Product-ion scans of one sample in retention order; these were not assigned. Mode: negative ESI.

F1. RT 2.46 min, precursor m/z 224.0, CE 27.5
192.0 / 100

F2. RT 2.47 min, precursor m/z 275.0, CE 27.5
257.0 / 1
252.1 / 3
232.3 / 2
231.2 / 14
230.3 / 3
214.2 / 2
213.1 / 1
164.2 / 1
148.1 / 1
147.0 / 13
128.0 / 5
126.9 / 100
109.0 / 11

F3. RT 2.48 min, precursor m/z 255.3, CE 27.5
255.3 / 100
247.0 / 10
241.2 / 10
238.0 / 12
237.1 / 95
235.9 / 92
234.0 / 24
232.8 / 16
227.3 / 32
226.1 / 37
225.3 / 15
223.1 / 9
221.8 / 8
213.2 / 7
212.1 / 49
210.5 / 63
209.0 / 15
208.1 / 7
207.1 / 3
193.4 / 11
192.8 / 22
191.8 / 13
186.0 / 3
178.1 / 2
164.2 / 11
163.0 / 10
155.4 / 5
152.1 / 26
141.3 / 3
124.8 / 5
113.1 / 4

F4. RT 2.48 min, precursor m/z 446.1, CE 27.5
428.2 / 3
427.4 / 2
402.2 / 3
401.1 / 2
367.2 / 16
366.1 / 100
364.1 / 16
355.0 / 1
334.2 / 8

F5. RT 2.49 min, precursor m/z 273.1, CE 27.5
255.1 / 1
254.4 / 1
230.1 / 1
229.0 / 100

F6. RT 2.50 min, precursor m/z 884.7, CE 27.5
866.6 / 3
865.6 / 7
774.5 / 13
773.6 / 100
770.5 / 1
765.4 / 6
764.5 / 32
756.5 / 2
755.6 / 7

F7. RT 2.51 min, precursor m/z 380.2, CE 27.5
364.0 / 7
363.0 / 100

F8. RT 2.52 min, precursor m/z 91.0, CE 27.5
91.0 / 100
89.0 / 5
71.0 / 8
59.0 / 6

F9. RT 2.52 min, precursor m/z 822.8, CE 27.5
814.8 / 1
813.6 / 62
808.1 / 1
805.4 / 22
804.6 / 100
801.5 / 6
800.6 / 33
798.8 / 6
796.4 / 3
795.7 / 14
792.1 / 74
791.5 / 66
786.4 / 1
783.0 / 11
782.4 / 7
778.6 / 2
774.1 / 3
773.4 / 2
770.3 / 2
769.4 / 4
767.7 / 1
760.3 / 1
748.1 / 2
701.9 / 1
693.1 / 3
692.5 / 2
684.5 / 1
555.3 / 1
544.2 / 2
446.4 / 3
426.3 / 5

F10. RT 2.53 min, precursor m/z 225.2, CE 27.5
209.1 / 3
208.2 / 5
207.1 / 53
193.0 / 1
192.1 / 7
181.1 / 3
180.2 / 3
144.1 / 3
143.1 / 22
126.1 / 2
125.0 / 7
84.0 / 4
83.0 / 100
81.0 / 15

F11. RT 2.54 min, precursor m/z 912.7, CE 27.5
894.4 / 1
863.7 / 1
853.5 / 1
802.5 / 19
801.6 / 100
793.5 / 2
792.6 / 11

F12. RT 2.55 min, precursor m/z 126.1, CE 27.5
126.0 / 100
125.0 / 14

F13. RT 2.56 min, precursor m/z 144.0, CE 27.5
144.0 / 100
143.0 / 11

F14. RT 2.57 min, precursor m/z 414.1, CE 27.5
405.5 / 4
398.1 / 8
397.0 / 100
396.1 / 25
379.1 / 2
378.0 / 1
370.2 / 8
369.0 / 3
355.1 / 5
354.0 / 3
353.0 / 28
352.2 / 5
342.2 / 4
341.1 / 39
338.1 / 3
335.1 / 1
334.2 / 4
323.1 / 4
311.3 / 1
294.2 / 2
293.2 / 3
275.1 / 3
252.0 / 2
251.1 / 16
206.0 / 1
205.1 / 2
192.1 / 3
191.3 / 2
190.1 / 13
148.0 / 1

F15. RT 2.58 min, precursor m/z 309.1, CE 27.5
266.1 / 6
265.1 / 100

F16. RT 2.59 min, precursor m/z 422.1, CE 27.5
406.1 / 5
405.0 / 100
378.9 / 2
378.1 / 37
334.1 / 8

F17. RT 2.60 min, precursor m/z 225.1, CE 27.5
210.1 / 2
209.1 / 6
208.3 / 2
207.1 / 50
192.0 / 2
181.1 / 1
143.1 / 22
125.0 / 7
84.1 / 1
83.0 / 100
81.0 / 16

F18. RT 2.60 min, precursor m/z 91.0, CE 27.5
90.9 / 100
88.9 / 3
70.9 / 8
59.0 / 6

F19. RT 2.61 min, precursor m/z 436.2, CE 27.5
420.1 / 24
419.1 / 100
378.2 / 2
377.2 / 5
376.0 / 1
363.1 / 2
361.1 / 1
360.1 / 8
345.1 / 1
342.2 / 1
341.3 / 7
285.1 / 1
282.1 / 1
245.1 / 3

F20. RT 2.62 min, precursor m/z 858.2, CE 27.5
849.1 / 21
841.0 / 14
840.1 / 54
837.1 / 4
836.2 / 20
834.2 / 4
831.8 / 1
831.1 / 2
827.3 / 100
819.1 / 2
818.1 / 8
814.3 / 3
809.6 / 1
805.3 / 4
783.7 / 2
757.7 / 3
756.8 / 4
749.0 / 2
748.1 / 19
739.2 / 1
726.1 / 4
615.2 / 2
518.3 / 1
517.2 / 4
426.3 / 2

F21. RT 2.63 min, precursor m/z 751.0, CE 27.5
742.0 / 100
740.5 / 3
736.5 / 5
735.8 / 10
733.9 / 18
733.0 / 100
729.8 / 9
728.9 / 25
727.7 / 16
726.8 / 14
724.2 / 4
721.8 / 5
720.6 / 28
719.8 / 28
717.9 / 3
711.0 / 10
707.0 / 2
698.2 / 4
676.4 / 2
663.5 / 5
604.6 / 2
603.7 / 3
595.1 / 6
578.7 / 3
506.1 / 3
505.2 / 22
504.2 / 88
489.7 / 2
486.3 / 4
474.3 / 15
461.4 / 2
408.2 / 2
407.1 / 17
390.2 / 2
378.1 / 2
377.1 / 13

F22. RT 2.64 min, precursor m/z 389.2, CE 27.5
374.1 / 2
309.1 / 5
308.2 / 16
307.1 / 100
292.1 / 3
290.1 / 2
289.1 / 16
277.2 / 2
275.1 / 2
274.0 / 2
265.2 / 2
264.0 / 6
263.1 / 37
248.0 / 7
245.1 / 7
233.1 / 3
231.0 / 3
230.1 / 3
216.0 / 1
195.0 / 4

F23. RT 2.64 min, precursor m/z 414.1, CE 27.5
398.2 / 6
397.1 / 100
396.2 / 18
379.1 / 2
378.2 / 2
370.2 / 3
355.1 / 3
354.1 / 3
353.1 / 30
342.3 / 3
341.1 / 47
338.0 / 1
335.2 / 1
334.1 / 4
329.1 / 2
323.2 / 1
311.2 / 3
294.0 / 4
293.1 / 4
275.2 / 3
223.1 / 1
205.2 / 2
192.1 / 2
191.1 / 1
190.0 / 15
148.1 / 2

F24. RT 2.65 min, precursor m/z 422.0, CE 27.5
405.1 / 100
378.0 / 34
334.2 / 7

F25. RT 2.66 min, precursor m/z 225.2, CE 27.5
225.2 / 1
209.9 / 2
209.0 / 11
208.0 / 6
207.1 / 68
192.0 / 1
180.9 / 2
143.9 / 1
143.0 / 28
125.9 / 1
125.0 / 8
83.9 / 3
83.0 / 100
81.0 / 17

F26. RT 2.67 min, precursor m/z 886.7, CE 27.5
878.7 / 1
878.0 / 3
877.4 / 22
872.1 / 2
871.0 / 1
869.6 / 18
868.7 / 100
865.1 / 19
864.5 / 13
862.8 / 6
860.6 / 3
859.6 / 10
856.6 / 18
855.8 / 100
847.3 / 8
846.6 / 8
840.2 / 1
837.7 / 2
833.8 / 3
825.5 / 1
814.0 / 1
804.7 / 2
775.4 / 2
774.7 / 4
756.8 / 2
683.4 / 1
654.1 / 2
572.5 / 1
555.4 / 3
554.3 / 8
544.2 / 1
447.4 / 1
446.4 / 4
443.5 / 1
359.2 / 1

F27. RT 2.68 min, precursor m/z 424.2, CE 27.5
408.0 / 7
407.0 / 100
406.1 / 26
405.3 / 8
381.1 / 1
380.2 / 2
379.1 / 11
294.0 / 1
201.1 / 2

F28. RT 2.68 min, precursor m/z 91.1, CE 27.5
90.9 / 100
89.0 / 4
71.0 / 7
59.0 / 5

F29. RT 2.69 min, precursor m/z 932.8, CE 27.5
923.5 / 13
918.7 / 2
917.9 / 1
915.6 / 20
915.0 / 28
914.4 / 28
912.1 / 4
911.3 / 17
910.2 / 7
908.9 / 4
906.5 / 1
905.5 / 2
902.5 / 32
901.7 / 100
900.1 / 1
894.0 / 1
893.1 / 8
892.3 / 3
888.3 / 2
886.5 / 1
880.9 / 1
879.8 / 5
871.1 / 1
867.0 / 3
858.3 / 2
822.3 / 2
778.5 / 2
750.7 / 2
749.9 / 3
741.0 / 14
731.6 / 1
719.7 / 2
718.9 / 2
681.3 / 3
680.4 / 6
426.4 / 2

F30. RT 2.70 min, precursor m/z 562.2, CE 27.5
544.2 / 8
543.5 / 2
517.8 / 2
514.1 / 2
502.3 / 3
501.4 / 1
500.3 / 1
472.2 / 51
470.2 / 3
454.2 / 3
452.2 / 2
400.2 / 100
383.1 / 59
339.1 / 1
207.1 / 2
192.1 / 8
190.1 / 2

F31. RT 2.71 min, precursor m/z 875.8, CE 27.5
866.5 / 34
865.8 / 58
860.7 / 2
859.9 / 3
858.6 / 11
857.7 / 52
857.0 / 42
855.0 / 4
854.0 / 11
853.2 / 40
851.5 / 5
848.8 / 3
847.8 / 4
845.9 / 3
845.0 / 29
844.1 / 100
836.3 / 3
835.2 / 9
831.1 / 2
822.4 / 2
774.8 / 4
774.1 / 6
765.6 / 10
764.7 / 14
756.3 / 3
743.4 / 2
742.7 / 4
719.2 / 2
712.5 / 2
710.0 / 2
615.2 / 3
606.9 / 2
584.8 / 2
517.5 / 4
441.1 / 2
426.5 / 4

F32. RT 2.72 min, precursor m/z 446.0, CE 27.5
429.0 / 3
428.1 / 1
367.1 / 17
366.1 / 100
364.1 / 15
335.2 / 1
334.1 / 8

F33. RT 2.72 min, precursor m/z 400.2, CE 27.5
383.1 / 100
382.3 / 6
207.0 / 17
192.1 / 42
190.1 / 9
146.1 / 1

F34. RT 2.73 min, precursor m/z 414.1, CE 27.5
397.1 / 3
396.1 / 5
355.1 / 100
338.0 / 34
282.1 / 3

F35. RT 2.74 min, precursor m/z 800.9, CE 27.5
689.5 / 1
400.1 / 100
383.1 / 11

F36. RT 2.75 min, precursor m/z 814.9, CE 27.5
798.1 / 1
796.3 / 3
795.2 / 1
436.1 / 1
414.0 / 100
400.1 / 96
383.2 / 14
355.1 / 13
338.0 / 34
337.0 / 1
294.1 / 5
282.1 / 1

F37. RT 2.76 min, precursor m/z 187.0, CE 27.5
186.9 / 100
169.0 / 1
143.2 / 1
125.0 / 1
108.1 / 1
107.0 / 35
80.9 / 19
79.9 / 21

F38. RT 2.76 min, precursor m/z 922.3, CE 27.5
913.9 / 1
913.1 / 15
905.2 / 20
904.2 / 78
901.2 / 11
900.2 / 20
898.9 / 8
898.0 / 3
895.1 / 4
892.1 / 25
891.2 / 100
883.1 / 4
882.1 / 10
878.2 / 2
869.9 / 2
869.0 / 4
861.1 / 1
824.2 / 3
823.1 / 14
821.8 / 3
820.8 / 2
813.0 / 6
812.1 / 22
799.4 / 1
791.3 / 2
790.0 / 5
756.6 / 3
717.5 / 2
654.3 / 1
615.2 / 2
555.3 / 2
554.4 / 6
520.2 / 3
518.4 / 2
517.3 / 5
400.1 / 5

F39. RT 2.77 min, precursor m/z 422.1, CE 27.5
406.1 / 13
405.1 / 100
378.0 / 3
287.1 / 3
192.0 / 1

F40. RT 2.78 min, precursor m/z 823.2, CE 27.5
812.9 / 4
806.3 / 100
804.3 / 5
800.2 / 1
791.1 / 2
789.2 / 34
779.3 / 1
778.5 / 1
495.2 / 1
422.1 / 73
405.1 / 22
400.2 / 56
383.2 / 5

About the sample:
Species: Rattus norvegicus
Mass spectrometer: Thermo Q Exactive Orbitrap
Material: brain tissue
Method: negative mode, reversed phase C18-PFP
Run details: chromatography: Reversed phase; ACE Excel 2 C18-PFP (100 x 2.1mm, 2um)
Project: Cocaine administration and withdrawal
Accession: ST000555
